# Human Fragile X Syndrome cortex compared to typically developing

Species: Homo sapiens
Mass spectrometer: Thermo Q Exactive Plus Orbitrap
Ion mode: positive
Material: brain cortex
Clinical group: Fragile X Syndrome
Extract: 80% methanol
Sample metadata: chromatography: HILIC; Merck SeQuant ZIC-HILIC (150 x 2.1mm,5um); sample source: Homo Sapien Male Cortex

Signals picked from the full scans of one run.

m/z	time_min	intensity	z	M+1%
171.076	5.98	1.2e5	-	-
357.249	5.98	9.8e4	-	-
222.112	5.98	7.3e4	-	-
172.060	6.00	4.2e5	-	-
215.048	6.00	2.8e5	-	-
273.090	6.00	2.8e5	-	-
169.061	6.00	1.7e5	-	-
233.059	6.00	1.6e5	-	-
133.072	6.00	1.3e5	-	-
367.143	6.00	1.0e5	-	-
256.263	6.00	7.7e4	-	-
190.077	6.00	7.6e4	-	-
83.086	6.00	7.5e4	-	-
95.086	6.00	7.1e4	-	-
240.142	6.00	6.7e4	-	-
203.091	6.00	6.6e4	-	-
143.082	6.00	5.9e4	-	-
228.171	6.00	5.6e4	-	-
322.187	6.02	2.8e5	-	-
211.069	6.02	2.7e5	-	-
249.061	6.02	1.5e5	-	-
178.086	6.02	1.5e5	-	-
212.104	6.02	9.2e4	-	-
513.176	6.02	4.8e4	-	-
270.074	6.05	5.5e5	-	-
227.079	6.05	2.8e5	-	-
258.108	6.05	2.8e5	-	-
284.160	6.05	2.5e5	-	-
155.054	6.05	2.3e5	-	-
294.181	6.05	2.2e5	-	-
273.051	6.05	1.9e5	-	-
385.255	6.05	1.3e5	-	-
243.053	6.05	9.5e4	-	-
161.096	6.05	7.6e4	-	-
241.180	6.05	6.4e4	-	-
86.006	6.05	5.4e4	-	-
238.012	6.05	5.3e4	-	-
161.092	6.07	5.9e5	-	-
156.065	6.07	2.8e5	-	-
534.155	6.07	1.3e5	-	-
